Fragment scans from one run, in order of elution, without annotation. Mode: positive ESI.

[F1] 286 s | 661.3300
341.171:100 244.111:69 120.049:22 245.109:16 342.174:16 278.134:15 269.092:14 395.223:13 485.236:12 147.048:8 227.084:8 623.813:8 70.026:8 195.090:8 235.103:8 296.147:7 363.172:7 397.159:7 367.225:7 485.733:6 534.258:6 136.047:6 377.207:6 624.314:5 266.107:5 183.128:5 129.073:5 268.152:5

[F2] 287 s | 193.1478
151.096:100 108.035:93 150.088:51 193.147:48 135.063:35 138.038:30 107.027:26 136.070:23 109.042:18 178.122:10 149.080:9 110.039:9 152.100:6 134.066:6 121.045:6 123.012:5 95.025:5 80.012:4 137.077:3

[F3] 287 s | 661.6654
341.170:100 244.112:72 120.049:16 269.092:14 245.109:14 342.174:14 147.049:13 380.162:11 485.233:11 395.223:11 278.138:9 377.212:9 86.060:7 533.761:7 363.167:7 367.224:7 296.148:7 631.273:6 126.027:6 130.020:6 632.814:6 526.269:6 70.027:6 623.816:5 217.111:5 397.152:5 195.089:5 270.094:5

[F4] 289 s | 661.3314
341.171:100 244.110:84 120.051:27 342.172:22 147.049:21 397.156:20 269.090:18 278.136:17 363.165:15 245.105:15 395.220:15 377.212:13 485.235:13 380.161:11 573.316:10 235.098:10 116.039:10 70.027:9 129.071:8 534.263:8 526.269:8 485.738:8 110.039:7 624.319:7 296.148:7 181.078:7 227.084:7 351.189:7

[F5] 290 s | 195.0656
138.037:100 108.035:59 151.096:45 195.065:26 150.088:25 135.063:22 110.039:22 107.027:19 123.012:16 193.147:15 109.042:12 136.069:10 83.024:9 139.041:5 152.100:5 109.007:4 178.123:4 149.080:4 134.066:4 80.012:3

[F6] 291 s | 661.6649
341.170:100 244.112:79 120.050:20 269.091:20 147.051:19 397.158:16 342.174:15 395.221:14 296.145:11 278.133:11 245.107:11 623.808:10 380.163:9 485.737:9 126.024:8 377.206:8 632.816:8 526.264:8 195.089:7 110.039:7 351.190:7 183.126:7 363.169:7 533.767:6 488.254:6 428.691:5 155.061:5 624.303:5

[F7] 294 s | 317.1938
120.049:100 166.061:12 110.038:11 70.027:10 317.194:10 103.021:9 121.053:9 84.045:5 112.058:5 272.113:4 315.164:3 131.055:3 136.045:3 256.947:3

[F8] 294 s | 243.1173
98.941:100 116.954:40 241.151:24 199.101:21 120.049:21 134.968:17 154.046:14 150.091:13 121.046:10 152.980:10 198.091:10 226.126:9 243.117:7 184.074:7 102.934:7 200.105:7 172.087:6 139.973:6 110.039:6 241.247:6 158.069:5 163.097:4 197.173:4 197.086:4 103.020:4 149.080:4 124.057:4 70.024:4

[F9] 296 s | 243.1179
98.941:100 116.954:40 199.101:19 120.049:16 241.152:15 134.968:14 150.088:14 154.047:12 110.040:8 241.245:6 70.024:6 198.096:5 143.044:5 155.047:4 121.046:4 135.060:4 156.054:4

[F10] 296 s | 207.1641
165.113:100 121.045:63 207.165:52 122.053:50 164.105:35 149.080:28 192.140:14 150.089:11 123.060:11 166.116:8 125.076:5 109.043:5 163.098:3 94.031:3

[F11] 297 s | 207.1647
165.113:100 121.045:78 122.053:59 207.165:54 164.105:35 149.080:28 192.139:14 123.061:10 150.089:10 125.076:6 166.117:6 109.043:5 163.095:4 108.036:4

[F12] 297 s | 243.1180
98.941:100 116.955:32 199.100:17 154.047:13 120.049:12 150.089:12 134.968:11 241.150:8 198.092:8 152.980:7 98.025:6 124.057:5 200.102:5 153.042:5 108.034:4 121.047:4 157.983:4 135.063:4 139.975:3

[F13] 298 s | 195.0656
138.037:100 195.065:29 110.039:28 123.012:14 83.024:9 109.007:6 108.035:5 139.041:4 121.045:4 69.005:3

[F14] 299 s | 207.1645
165.113:100 121.045:71 207.164:65 122.053:62 164.106:35 149.080:29 192.141:16 150.087:15 123.061:13 166.116:10 125.077:7 109.044:3

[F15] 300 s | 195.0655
138.037:100 110.039:26 195.065:23 123.012:16 83.024:6 139.041:6 109.007:5 151.095:4 69.005:3

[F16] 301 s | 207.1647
165.113:100 121.045:62 207.163:51 122.053:48 164.106:36 149.080:29 150.087:15 192.139:14 123.059:13 125.076:12 166.116:5 94.030:5 163.098:5 151.095:4 135.061:3 177.120:3

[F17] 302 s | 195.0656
138.038:100 195.065:28 110.039:23 123.013:18 83.023:7 139.041:5 109.007:4 154.046:4 108.035:4 69.005:3 151.097:3

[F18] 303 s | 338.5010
110.039:100 244.149:30 147.087:24 130.056:22 129.072:21 70.025:20 84.043:14 292.969:9 274.139:9 226.141:8 182.089:8 217.114:8 248.133:8 120.050:8 86.062:7 313.175:7 231.106:7 266.147:6 102.021:6 155.064:5 148.091:5 139.093:5 121.050:5 181.112:5 239.098:5 123.025:5 276.135:4 184.085:4

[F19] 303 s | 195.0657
138.037:100 110.039:26 195.065:21 123.012:14 83.024:7 109.008:6 139.040:5

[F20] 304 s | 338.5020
110.039:100 244.150:39 70.026:38 120.049:34 129.072:34 130.056:32 147.086:28 84.044:28 217.115:17 226.106:14 184.086:13 167.093:12 155.065:11 266.142:10 245.151:9 292.974:9 153.065:9 231.102:9 121.054:9 138.038:8 277.086:8 93.010:8 116.040:7 240.109:7 248.132:7 249.166:7 258.131:7 203.091:7

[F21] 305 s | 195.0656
138.038:100 195.065:25 110.039:25 123.012:16 83.023:9 109.007:5 139.041:5

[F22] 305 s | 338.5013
110.039:100 244.147:35 70.026:34 147.085:29 129.073:28 120.049:27 225.123:27 84.044:25 130.057:21 240.113:12 104.958:11 274.962:10 98.943:8 167.091:8 266.146:8 217.111:7 248.136:7 153.063:7 226.107:6 139.092:6 226.137:6 111.039:6 292.969:6 102.025:6 307.223:6 203.092:6 229.133:5 83.023:5

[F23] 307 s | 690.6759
428.207:100 331.149:33 120.050:20 226.099:19 323.159:19 429.209:18 397.156:16 682.351:16 278.132:16 195.091:15 673.347:15 70.026:14 212.118:14 296.148:14 229.135:13 269.090:12 526.264:12 380.168:11 485.232:11 395.222:10 234.089:10 314.122:10 235.098:10 682.855:9 428.691:9 367.226:9 623.810:8 183.126:8

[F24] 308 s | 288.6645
110.039:100 223.136:49 178.110:38 116.040:31 251.133:29 70.026:24 111.042:9 86.060:8 206.108:8 95.027:6 224.141:6 179.113:5 138.038:5 252.137:4 231.104:3

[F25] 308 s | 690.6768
428.207:100 331.149:37 120.050:32 226.100:29 429.209:26 323.159:26 673.345:25 269.090:22 278.136:19 296.151:19 380.663:18 195.089:17 229.138:17 380.163:16 397.158:16 217.062:15 395.218:15 526.268:13 314.124:12 70.026:12 485.229:11 632.814:11 631.273:11 216.078:11 212.116:10 623.805:10 673.851:10 682.342:9

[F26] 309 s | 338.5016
110.039:100 244.148:57 120.051:41 225.125:34 70.026:25 84.044:24 147.085:24 217.112:21 129.072:18 231.106:16 130.057:16 274.960:15 104.960:15 116.038:13 245.110:12 161.077:11 226.113:11 239.138:10 292.969:10 249.117:10 229.137:9 248.135:8 201.094:8 266.146:8 292.165:8 336.171:8 182.088:8 221.122:8

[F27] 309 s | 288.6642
110.039:100 223.136:46 178.110:44 116.039:30 251.133:17 70.026:16 86.060:8 179.114:7 138.038:6 111.042:6 95.026:5 224.137:5 252.136:4 93.009:4

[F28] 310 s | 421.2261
421.225:100 321.132:83 221.035:58 146.954:57 110.038:22 129.072:16 141.060:15 203.021:15 419.175:12 322.134:10 104.960:10 70.027:7 86.061:7 183.126:6 130.973:6 359.203:5 116.039:5 98.939:4 195.074:4 211.126:4 341.192:4 193.149:4 289.154:4 148.989:4

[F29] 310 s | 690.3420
428.207:100 331.150:43 120.049:24 226.100:23 323.159:21 673.347:19 195.090:19 682.352:18 278.135:18 429.208:17 229.134:15 212.119:15 395.220:14 269.090:12 377.208:11 471.238:10 380.167:10 633.316:10 397.157:10 682.855:10 673.845:9 296.146:9 314.120:9 216.076:8 526.261:8 363.168:8 688.403:8 411.182:8

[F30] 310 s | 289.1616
110.038:100 178.110:53 223.135:36 70.026:20 116.039:14 251.133:10 95.025:10 179.112:9 84.047:7 181.086:6 111.042:5 83.023:5 122.040:5 93.008:5 86.062:5 252.133:4 138.037:4 224.138:3 130.973:3 289.161:3

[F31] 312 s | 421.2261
421.226:100 321.131:83 146.953:75 221.036:49 322.133:21 289.161:18 419.176:17 110.038:16 129.070:15 203.026:14 211.126:9 120.055:8 185.079:7 203.079:7 98.948:7 70.026:6 84.043:6 195.053:6 148.983:6 158.064:6 156.052:6 128.921:5 104.959:5 136.046:5 240.108:5 341.190:5 150.039:5

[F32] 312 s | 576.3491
223.136:100 183.126:88 211.123:82 251.132:72 110.038:54 326.194:31 178.110:19 116.039:18 224.140:16 461.283:14 229.136:13 252.136:12 138.036:11 184.126:11 70.025:10 212.123:9 324.214:7 576.344:7 314.159:7 327.198:6 235.102:6 217.097:6 439.283:5 136.047:5 206.108:4 433.285:4 86.059:4 155.059:4

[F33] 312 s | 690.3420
428.207:100 331.150:40 429.207:24 226.098:22 485.235:19 323.158:17 269.091:17 682.350:16 673.341:15 229.136:14 687.394:14 682.850:13 235.100:13 380.161:12 573.319:12 296.149:11 120.051:11 363.166:10 623.814:10 673.843:9 278.135:9 216.080:8 397.153:8 314.116:8 212.120:8 533.762:8 624.314:8 421.230:8

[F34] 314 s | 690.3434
428.207:100 331.149:40 323.159:24 226.099:23 429.209:22 120.050:19 397.158:19 682.350:15 229.133:15 278.137:14 296.147:13 395.217:13 269.093:13 673.342:11 235.103:11 212.118:10 380.162:10 632.816:10 332.154:9 533.761:9 485.733:9 683.341:9 573.316:9 314.124:9 341.166:9 377.201:9 195.090:8 485.238:8

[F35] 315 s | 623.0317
540.003:100 623.031:82 477.985:36 558.015:31 475.989:25 455.982:22 393.962:22 413.969:15 331.943:13 415.966:13 541.007:11 351.951:9 457.978:7 353.945:7 289.929:6 291.923:6 395.958:5 269.921:5 287.933:5 290.916:5 333.938:5 329.948:5 373.955:4 352.936:4 311.934:4 245.918:4 125.961:4 204.953:3

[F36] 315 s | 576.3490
223.136:100 183.126:72 211.123:71 251.132:64 110.039:45 178.110:27 326.195:26 116.039:14 229.136:12 70.026:11 224.138:11 138.037:10 184.127:9 212.127:9 576.350:9 252.139:8 461.279:8 111.042:6 327.200:4 439.281:4 462.281:4 206.107:4 86.059:4 129.075:4 573.318:4 234.106:4 266.108:3 363.167:3

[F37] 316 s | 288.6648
110.038:100 223.135:66 178.110:44 251.133:21 116.040:20 70.027:13 111.041:11 86.060:9 206.109:9 224.137:8 138.037:6 286.295:5 93.009:4 179.111:4 166.033:3

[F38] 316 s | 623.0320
540.003:100 623.031:79 477.984:38 558.014:33 393.963:31 475.989:26 455.982:22 413.970:17 331.942:15 415.964:13 541.005:11 289.929:10 351.949:9 457.976:6 269.922:6 291.926:6 353.945:5 373.954:5 287.932:5 333.938:5 329.947:5 395.959:5 391.967:5 290.913:5 311.935:4 245.919:4 125.961:4 352.934:4

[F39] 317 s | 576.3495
223.136:100 251.133:63 183.126:62 211.124:50 110.039:48 301.127:30 326.194:21 178.110:21 229.135:13 224.139:12 116.039:11 70.026:9 206.111:9 212.125:8 138.037:8 252.135:8 184.130:7 302.130:7 461.284:7 327.199:5 576.352:5 439.279:4 573.337:3 136.046:3

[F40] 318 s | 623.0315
540.003:100 623.032:80 477.984:45 558.015:35 393.962:30 475.988:27 455.982:24 415.964:16 331.942:16 413.969:16 351.949:12 541.008:11 289.929:10 457.976:8 290.912:7 269.921:7 373.956:6 287.933:6 333.937:5 329.947:5 478.982:5 559.015:5 311.935:5 291.924:5 353.946:5 274.918:4 352.933:4 391.964:4

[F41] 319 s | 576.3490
223.136:100 251.133:72 183.126:71 211.124:61 110.039:45 301.128:35 326.195:34 178.110:25 252.136:14 116.039:14 138.038:13 229.136:12 224.138:12 184.130:12 212.126:11 576.345:9 327.199:9 324.216:6 461.283:6 302.131:6 234.104:6 70.028:6 206.107:5 439.286:5 129.070:4 433.287:4 166.033:4 462.281:4

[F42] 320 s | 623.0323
540.003:100 623.031:70 477.985:41 558.016:34 393.963:25 475.989:23 455.982:22 413.969:18 415.965:14 331.942:12 541.005:11 351.951:10 289.930:9 457.978:6 290.912:6 269.922:6 329.945:5 125.962:5 287.934:5 333.940:5 373.955:5 353.946:5 349.953:4 291.925:4 371.960:4 311.935:4 478.982:3 247.915:3

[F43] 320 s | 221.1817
221.181:100 135.063:91 179.130:90 136.070:49 163.098:41 178.123:38 164.106:27 121.046:26 192.139:23 149.080:21 137.075:11 98.941:9 165.110:8 180.132:6 177.116:5 122.063:5 148.081:5 123.063:5 161.079:4 132.019:4 206.152:4

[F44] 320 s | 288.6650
110.038:100 178.110:45 223.136:40 251.133:26 116.039:26 70.027:11 224.140:10 179.114:6 86.060:5 111.043:4 206.108:4 117.042:4 138.037:4 95.026:3

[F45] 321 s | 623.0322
540.004:100 623.032:86 477.985:38 558.015:34 393.963:25 475.989:23 455.983:20 413.969:16 331.942:15 415.964:14 541.005:9 351.948:9 289.928:8 457.976:6 333.938:6 353.945:6 291.924:5 478.986:5 373.957:5 287.933:5 329.947:5 269.921:5 309.939:4 395.959:4 290.913:4 125.961:4 311.936:4 391.966:4

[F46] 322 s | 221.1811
135.063:100 179.130:99 221.181:78 136.068:38 178.122:33 163.097:27 164.104:20 121.044:19 149.079:13 192.139:13 122.054:8 137.076:8 130.970:7 120.050:6 177.113:6 147.066:5 161.080:5 176.106:5 206.156:5

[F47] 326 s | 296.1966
110.038:100 259.107:85 158.164:72 95.015:50 83.050:49 223.077:47 186.198:46 237.092:42 245.090:42 287.172:41 199.040:39 279.153:38 195.046:36 211.186:36

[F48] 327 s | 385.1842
303.177:100 304.182:19 110.040:14 155.055:6 266.106:5 127.056:5 215.118:4 217.093:4 86.059:3 305.182:3 129.072:3 235.099:3

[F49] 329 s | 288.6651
110.039:100 223.137:62 178.109:56 251.133:30 116.040:24 70.026:19 224.138:10 95.025:8 206.108:6 183.128:5 138.038:5 111.041:4 86.060:4 83.024:4 252.142:4 93.010:4 179.117:3 207.167:3 221.129:3

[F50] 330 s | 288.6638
110.039:100 223.136:51 178.111:42 116.039:37 251.135:25 70.025:15 206.108:10 86.060:9 224.140:9 111.040:7 179.112:6 252.136:5 138.038:5 93.009:4 207.166:4 214.109:4 83.023:3 129.072:3 71.027:3

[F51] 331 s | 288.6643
110.039:100 223.136:38 178.110:28 116.039:26 70.026:25 251.134:16 86.060:9 224.138:8 111.041:7 95.025:7 138.038:6 179.114:5 206.107:5 183.128:3 93.010:3 166.037:3

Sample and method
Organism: Paenibacillus
Mass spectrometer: impact HD
Treatment: coffee extract
Time: 48 h
Material: bacterial culture extract
Medium: BHI
Study: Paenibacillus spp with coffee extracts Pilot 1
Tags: Paenibacillus, Coffee
